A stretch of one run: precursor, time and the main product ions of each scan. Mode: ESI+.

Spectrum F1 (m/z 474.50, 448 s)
strong (>30%): 341.019 429.092 445.124 455.253 456.257 459.294 463.294 469.205 472.276
medium (5-30%): 221.085 369.123 445.276 446.120 447.117

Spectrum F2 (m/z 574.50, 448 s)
strong (>30%): 471.287 476.299 497.239 552.220 552.335 553.305 556.345 557.305 559.302 560.349 561.302 563.325 568.297 572.341

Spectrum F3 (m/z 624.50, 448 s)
strong (>30%): 355.070 610.176 611.187 612.185 612.316 613.319 614.318 616.366 617.370
medium (5-30%): 221.083 586.362 610.328 613.176 615.395

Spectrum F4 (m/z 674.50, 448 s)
strong (>30%): 429.088 652.358 654.330 655.340 656.365 657.365 668.351 669.356 670.372 671.380 672.338
medium (5-30%): 430.097 653.392 666.380

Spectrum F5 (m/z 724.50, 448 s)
strong (>30%): 642.386 643.393 683.411 701.370 705.404 706.399 707.413 709.432 710.419 711.440 712.365 716.434 721.393 722.405

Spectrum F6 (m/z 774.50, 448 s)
strong (>30%): 765.411 766.405 767.430 768.432
medium (5-30%): 727.441 750.426 751.432 752.443 753.399 754.406 755.406 756.446 763.432 769.424

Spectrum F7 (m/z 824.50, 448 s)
strong (>30%): 727.436 794.497 801.448 805.391 808.435 809.438 811.390 812.425 813.432 814.447 816.467 817.495 821.483 822.461

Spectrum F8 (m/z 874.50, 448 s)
strong (>30%): 860.490 861.491
medium (5-30%): 838.501 839.500 850.473 851.478 852.490 854.486 856.473 862.496 863.482 864.472 865.485 866.473

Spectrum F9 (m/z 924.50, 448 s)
strong (>30%): 838.500 861.510 902.527 905.500 906.513 908.241 908.487 910.471 911.486 916.439 920.511
medium (5-30%): 914.227 921.508 922.458

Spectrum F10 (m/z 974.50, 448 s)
strong (>30%): 961.524 971.552 972.560
medium (5-30%): 878.486 950.567 952.427 956.192 958.508 960.545 962.522 965.546 966.596 969.518 970.576

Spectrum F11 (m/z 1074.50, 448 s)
strong (>30%): 1052.573 1054.324 1054.469 1055.617 1056.330 1056.542 1057.485 1058.786 1061.650 1065.408 1069.740 1070.592 1071.460 1072.639

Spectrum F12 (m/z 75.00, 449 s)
strong (>30%): 59.050
medium (5-30%): 53.002 53.039 60.048 61.040 68.991 69.044 70.067 72.080
weak (<5%): 56.049 73.065

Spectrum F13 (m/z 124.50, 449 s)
strong (>30%): 58.064 59.048 118.085
medium (5-30%): 59.071 61.031 65.038 70.064 72.081 73.063 77.037 81.067 91.055 119.088 121.028

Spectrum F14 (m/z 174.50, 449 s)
strong (>30%): 73.063 98.060 105.033 135.045 149.022 162.114 163.042 163.120
medium (5-30%): 59.049 69.069 103.037 118.087 135.099 157.092

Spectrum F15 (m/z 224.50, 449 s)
strong (>30%): 85.029 149.025 187.097 188.074 205.158 220.176
medium (5-30%): 77.039 93.070 129.069 159.065 161.098 165.053 217.109 219.176

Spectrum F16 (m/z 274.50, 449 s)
strong (>30%): 149.025
medium (5-30%): 130.051 150.028 180.138 205.086
weak (<5%): 147.077 265.191

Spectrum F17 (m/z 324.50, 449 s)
strong (>30%): 135.116 189.092 220.168 277.145 290.183 295.155 305.216 321.147 322.213
medium (5-30%): 147.047 301.137 303.071 304.196 305.161

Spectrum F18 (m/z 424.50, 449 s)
strong (>30%): 409.184
medium (5-30%): 404.195 410.189 411.183 419.759
weak (<5%): 385.207 419.261

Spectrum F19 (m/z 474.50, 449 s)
strong (>30%): 341.017 429.091 445.114 455.249 456.253 459.295 463.286 469.207 472.271
medium (5-30%): 342.017 369.123 445.282 446.121 461.271

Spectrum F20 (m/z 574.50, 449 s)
strong (>30%): 552.311 553.317 556.340 559.286 560.315 568.302 569.301 572.341
medium (5-30%): 554.328 555.333 557.286 557.341 558.261 570.286

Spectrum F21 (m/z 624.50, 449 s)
strong (>30%): 355.071 610.187 611.188 612.182 612.326 613.323 614.307 616.369
medium (5-30%): 356.070 574.361 610.323 613.180 615.316 617.376

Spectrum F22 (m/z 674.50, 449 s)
strong (>30%): 355.070 652.363 653.373 654.331 655.333 656.355 657.398 668.354 669.344 670.383 671.400 672.339
medium (5-30%): 429.088 671.357

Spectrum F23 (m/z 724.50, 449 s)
strong (>30%): 642.386 643.396 683.422 697.436 705.399 707.418 709.434 710.433 711.403 721.396
medium (5-30%): 700.419 703.408 706.398 722.420

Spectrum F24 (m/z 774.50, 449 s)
strong (>30%): 753.400 765.404 766.396 767.427 768.427
medium (5-30%): 727.438 750.425 751.429 752.425 754.404 757.457 763.407 764.456 769.404

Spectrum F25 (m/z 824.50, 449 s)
strong (>30%): 668.456 749.408 753.458 794.409 806.453 808.466 809.451 810.463 811.484 816.497 817.475 818.368 818.470 820.470

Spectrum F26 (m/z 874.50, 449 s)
strong (>30%): 860.484 861.487 862.477
medium (5-30%): 838.499 839.511 840.494 851.455 853.497 854.494 855.500 863.491 864.468 865.479 866.455

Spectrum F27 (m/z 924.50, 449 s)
strong (>30%): 905.460 905.530 906.476 907.505 908.483 909.490 910.482 914.564 917.564 919.506
medium (5-30%): 901.442 903.458 908.241 922.012

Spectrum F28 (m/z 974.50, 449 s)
strong (>30%): 961.532 971.554 972.558
medium (5-30%): 950.574 952.455 959.506 960.490 962.490 963.521 963.593 966.480 967.473 970.594 972.612

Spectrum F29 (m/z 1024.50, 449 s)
strong (>30%): 1002.503 1002.572 1003.517 1003.566 1004.542 1005.522 1006.553 1011.542 1016.494 1017.553 1018.550 1019.526 1021.548
medium (5-30%): 1007.542

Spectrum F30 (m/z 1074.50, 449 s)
strong (>30%): 866.278 1055.492 1057.498 1057.622 1058.526 1060.582 1061.715 1063.390 1067.607 1072.587
medium (5-30%): 1064.789 1068.544 1068.932 1070.592

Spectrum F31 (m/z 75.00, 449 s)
strong (>30%): 59.051
medium (5-30%): 53.002 60.049 61.038 69.044

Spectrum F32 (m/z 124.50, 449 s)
strong (>30%): 58.064 59.048 118.085
medium (5-30%): 59.072 65.037 70.066 72.079 73.063 77.037 79.052 91.051 93.054 119.089 121.030

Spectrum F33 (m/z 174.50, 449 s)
strong (>30%): 77.039 105.034 135.046 149.025 162.113 163.042 171.104
medium (5-30%): 73.066 105.071 110.061 115.054 120.081 152.069 163.117

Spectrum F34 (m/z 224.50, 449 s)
strong (>30%): 85.028 91.052 129.070 149.022 159.065 177.052 187.096 205.158 220.180
medium (5-30%): 118.065 145.098 173.088 215.149 217.107

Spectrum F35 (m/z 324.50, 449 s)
strong (>30%): 135.115 189.093 220.167 277.144 290.185 295.153 303.069 304.198 305.220 322.212
medium (5-30%): 237.157 278.148 301.139 321.137

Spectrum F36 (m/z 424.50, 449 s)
strong (>30%): 409.182
medium (5-30%): 385.203 404.196 410.185 411.183 419.263 419.758
weak (<5%): 402.231

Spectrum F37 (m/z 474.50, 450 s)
strong (>30%): 221.084 341.019 429.088 445.117 455.247 456.247 459.293 463.289 469.201 472.281
medium (5-30%): 342.016 369.119 446.116 458.247

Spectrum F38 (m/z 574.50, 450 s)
strong (>30%): 552.316 556.345 557.344 568.299 569.308 572.342
medium (5-30%): 386.244 553.312 559.289 560.318 560.818 561.293 564.321 570.284

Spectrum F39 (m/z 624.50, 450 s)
strong (>30%): 355.068 610.183 611.182 612.178 612.316 613.320 614.308 616.370
medium (5-30%): 574.357 586.362 615.315 617.371 619.267 620.347

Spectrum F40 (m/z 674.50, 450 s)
strong (>30%): 652.367 653.361 654.334 655.341 656.360 668.350 670.356 672.344
medium (5-30%): 341.016 429.096 651.363 657.357 658.377 671.382

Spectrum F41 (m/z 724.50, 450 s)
strong (>30%): 664.363 685.434 705.399 706.398 707.410 708.408 709.423 710.438 712.432 721.376
medium (5-30%): 642.378 683.401 697.417 722.376

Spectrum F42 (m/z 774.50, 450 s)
strong (>30%): 751.418 753.401 765.399 766.396 767.430 768.422
medium (5-30%): 727.444 750.414 752.451 754.403 755.408 756.465 758.247 769.424

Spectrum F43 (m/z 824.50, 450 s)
strong (>30%): 749.430 753.462 803.396 804.379 808.389 808.503 809.467 810.476 811.412 813.415 816.453 818.485 820.483 822.909

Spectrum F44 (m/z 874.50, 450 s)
strong (>30%): 838.504 854.506 860.488 861.485
medium (5-30%): 837.504 839.520 851.455 855.495 862.485 863.491 864.478 865.476 866.492 868.536

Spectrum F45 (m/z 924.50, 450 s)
strong (>30%): 902.536 904.510 905.528 906.247 906.488 907.449 908.253 908.452 909.499 913.277 915.505 917.547 920.523 922.528

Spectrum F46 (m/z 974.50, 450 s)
strong (>30%): 951.563 961.525 971.541 971.613 972.551
medium (5-30%): 949.579 950.576 953.294 954.607 960.577 962.183 964.472 964.551 965.562

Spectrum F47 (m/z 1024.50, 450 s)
strong (>30%): 1002.563 1003.555 1004.548 1005.532 1017.555
medium (5-30%): 997.707 1000.571 1006.378 1006.541 1008.552 1014.539 1016.532 1019.582 1024.515

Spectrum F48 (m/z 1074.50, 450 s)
strong (>30%): 1052.575 1055.327 1056.627 1057.512 1058.565 1058.899 1059.037 1059.618 1061.573 1063.495 1068.285 1068.442 1068.682 1070.549

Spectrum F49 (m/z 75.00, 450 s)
strong (>30%): 59.050
medium (5-30%): 53.002 60.053 61.037 65.037 69.045 70.062
weak (<5%): 58.063

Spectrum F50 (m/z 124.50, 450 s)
strong (>30%): 58.065 59.049 118.088
medium (5-30%): 59.072 61.039 65.038 70.065 72.081 73.066 77.039 108.083 114.090 116.073 121.032

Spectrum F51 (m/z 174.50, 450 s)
strong (>30%): 77.039 105.034 135.044 149.022 162.113 163.040
medium (5-30%): 59.050 73.066 103.043 107.049 151.106 153.085 161.098 168.065

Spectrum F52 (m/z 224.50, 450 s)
strong (>30%): 85.029 91.056 149.023 165.055 188.070 205.159 220.183
medium (5-30%): 77.040 129.068 133.102 159.068 177.056 217.105 219.174

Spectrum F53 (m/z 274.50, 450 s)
strong (>30%): 149.022
medium (5-30%): 130.049 150.025 180.137 205.083 265.116
weak (<5%): 84.044 265.192

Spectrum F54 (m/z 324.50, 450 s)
strong (>30%): 86.058 98.058 135.117 164.105 189.092 220.168 237.158 277.152 279.083 290.190 303.068 304.205 305.219 322.213

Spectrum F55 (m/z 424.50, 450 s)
strong (>30%): 409.185
medium (5-30%): 385.203 404.195 410.190 411.182
weak (<5%): 402.237 419.263

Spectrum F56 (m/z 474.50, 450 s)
strong (>30%): 207.030 221.084 341.016 429.089 445.121 455.247 459.295 463.291 469.209 472.273
medium (5-30%): 147.065 343.017 446.124 456.261

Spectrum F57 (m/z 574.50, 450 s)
strong (>30%): 552.325 554.323 556.344 557.335 559.297 568.285 571.309
medium (5-30%): 301.192 471.298 553.313 560.315 569.304 570.314 572.348

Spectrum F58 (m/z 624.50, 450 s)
strong (>30%): 610.180 611.185 612.184 612.318 613.318 614.315 616.371
medium (5-30%): 355.067 574.362 600.360 610.318 613.183 615.313 617.372

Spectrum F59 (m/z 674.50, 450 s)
strong (>30%): 341.020 652.374 653.376 654.327 655.344 656.366 657.353 658.371 668.355 669.357 670.377 671.389 672.340
medium (5-30%): 429.086

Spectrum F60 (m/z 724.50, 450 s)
strong (>30%): 642.385 705.391 707.411 708.416 709.423 711.418 712.404 721.365 722.368
medium (5-30%): 685.438 698.435 701.381 706.398 710.435

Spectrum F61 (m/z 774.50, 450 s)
strong (>30%): 753.404 765.403 766.409 767.430 768.429
medium (5-30%): 727.437 750.420 751.435 752.430 754.410 755.399 757.455 763.438 769.413

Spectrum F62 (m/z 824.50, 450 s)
strong (>30%): 753.456 792.481 801.490 806.506 808.429 808.501 809.486 810.465 811.419 814.476 816.451 818.466 820.460 820.502

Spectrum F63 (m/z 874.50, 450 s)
strong (>30%): 860.496 861.487
medium (5-30%): 837.510 838.511 839.517 851.460 852.474 854.506 855.511 862.497 863.510 864.486 865.484 866.436

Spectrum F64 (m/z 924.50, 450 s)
strong (>30%): 901.497 903.964 905.487 906.501 908.458 918.490
medium (5-30%): 894.495 906.288 907.262 907.461 909.438 917.486 919.546 920.291

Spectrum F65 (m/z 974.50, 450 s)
strong (>30%): 971.557 972.550
medium (5-30%): 949.595 950.561 954.450 956.511 959.538 960.506 961.528 963.526 963.580 964.518 965.551 970.517

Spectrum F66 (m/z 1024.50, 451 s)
strong (>30%): 1001.564 1002.571 1003.527 1003.560 1004.542 1005.529 1006.600 1007.539 1011.558 1015.604 1016.234 1016.595 1019.549 1021.535

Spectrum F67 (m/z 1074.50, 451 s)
strong (>30%): 1052.564 1055.568 1056.624 1057.624 1058.600 1059.600 1064.612 1066.647 1068.615 1069.510 1072.584
medium (5-30%): 880.293 1053.669 1070.594

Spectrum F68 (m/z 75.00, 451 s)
strong (>30%): 59.049
medium (5-30%): 53.000 56.049 60.047 61.037 69.043 70.063 72.044

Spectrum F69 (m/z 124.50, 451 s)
strong (>30%): 58.066 59.049 118.087
medium (5-30%): 55.054 59.071 65.039 70.066 72.082 73.065 77.040 79.056 91.055 106.064 121.031

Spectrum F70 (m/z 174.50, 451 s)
strong (>30%): 73.065 77.037 105.033 120.079 149.023 162.111
medium (5-30%): 107.050 130.067 135.042 152.069 158.096 163.039 163.118 168.060

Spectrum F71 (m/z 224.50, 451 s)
strong (>30%): 85.027 91.053 93.069 149.020 188.069 205.158 220.177
medium (5-30%): 77.037 79.053 145.098 159.063 187.095 219.175 222.114

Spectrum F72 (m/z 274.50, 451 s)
strong (>30%): 149.024
medium (5-30%): 130.051 150.029 205.086
weak (<5%): 84.046 180.140 265.118 265.192

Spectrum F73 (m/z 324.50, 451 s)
strong (>30%): 220.168 277.146 305.217 322.212
medium (5-30%): 98.061 133.085 135.117 189.094 237.158 290.179 295.156 303.074 304.203 317.118

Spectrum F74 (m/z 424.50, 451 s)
strong (>30%): 409.184
medium (5-30%): 86.059 404.196 410.191 411.180
weak (<5%): 385.200 419.269 419.763

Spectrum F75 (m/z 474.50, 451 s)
strong (>30%): 86.059 147.063 207.032 221.084 281.051 341.017 342.017 429.089 445.114 455.245 456.253 459.295 469.210 472.280

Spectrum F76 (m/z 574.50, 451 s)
strong (>30%): 552.331 556.351 557.361 559.294 568.301 571.291 572.351
medium (5-30%): 216.141 301.192 471.300 489.314 542.333 560.333 569.296

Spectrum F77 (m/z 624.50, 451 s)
strong (>30%): 355.071 610.189 611.182 612.313 613.324 614.308
medium (5-30%): 221.083 574.362 586.362 609.332 610.333 612.180 613.188 616.368

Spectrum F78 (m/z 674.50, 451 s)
strong (>30%): 341.018 429.090 635.244 642.397 652.361 653.398 654.348 656.345 662.422 665.392 668.338 670.378 671.390 672.374

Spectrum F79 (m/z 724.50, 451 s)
strong (>30%): 685.429 697.431 707.402 708.404 709.418 721.379
medium (5-30%): 642.391 643.385 686.421 695.408 698.444 705.398 711.431 722.387

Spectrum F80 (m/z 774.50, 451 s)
strong (>30%): 753.396 765.403 766.411 767.426 768.432
medium (5-30%): 727.447 743.433 750.438 751.422 752.458 754.416 755.403 759.222 769.449

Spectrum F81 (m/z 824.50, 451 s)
strong (>30%): 753.446 794.484 795.503 806.472 808.508 809.481 810.464 811.392 811.902 814.463 816.479 818.477 820.506 821.491

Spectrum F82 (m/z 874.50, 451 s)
strong (>30%): 860.492 861.493 862.498
medium (5-30%): 838.510 850.441 851.443 852.473 854.496 855.514 863.490 864.473 866.462 868.325 871.506

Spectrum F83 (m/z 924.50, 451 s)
strong (>30%): 860.474 862.397 888.963 905.495 906.257 906.501 907.301 907.502 908.253 908.496 909.479 910.446 916.457 920.512

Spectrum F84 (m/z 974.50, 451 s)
strong (>30%): 971.556 972.546
medium (5-30%): 950.575 951.593 956.577 959.549 961.574 963.506 964.584 965.531 966.542 970.542 972.609 972.868

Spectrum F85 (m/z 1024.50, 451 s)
strong (>30%): 1002.551 1003.547 1004.503 1005.541 1005.603 1006.544 1017.569 1019.570
medium (5-30%): 1001.543 1002.608 1008.273 1011.543 1016.578 1021.540

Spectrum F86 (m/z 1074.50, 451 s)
strong (>30%): 112.894 1028.082 1051.259 1055.540 1056.605 1057.661 1058.203 1058.616 1059.406 1065.617 1068.961 1069.271 1070.608 1071.666

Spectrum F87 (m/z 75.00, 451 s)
strong (>30%): 59.051
medium (5-30%): 53.002 58.063 60.047 60.082 61.036 69.047
weak (<5%): 51.022 53.041 55.054 70.066

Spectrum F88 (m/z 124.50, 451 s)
strong (>30%): 58.066 59.050 118.086
medium (5-30%): 55.055 59.074 65.039 70.065 72.083 73.065 77.040 91.056 117.093 119.092 121.029

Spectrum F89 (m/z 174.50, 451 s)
strong (>30%): 105.032 107.048 149.023 162.111 170.096
medium (5-30%): 70.065 73.064 77.037 110.059 120.077 135.044 135.093 143.078 157.096

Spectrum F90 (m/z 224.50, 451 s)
strong (>30%): 85.028 149.024 159.064 165.058 205.159 220.178
medium (5-30%): 111.114 146.064 161.094 173.083 177.056 177.135 188.071 219.174

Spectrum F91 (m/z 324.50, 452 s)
strong (>30%): 220.169 277.146 305.209 322.214
medium (5-30%): 135.116 152.106 189.095 237.163 278.148 290.188 295.156 301.143 304.203 319.136

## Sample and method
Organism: Homo sapiens
Mass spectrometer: TripleTOF 5600+
Sample: material: serum; clinical group: NASH without carcinoma; method: SWATH positive mode
Title: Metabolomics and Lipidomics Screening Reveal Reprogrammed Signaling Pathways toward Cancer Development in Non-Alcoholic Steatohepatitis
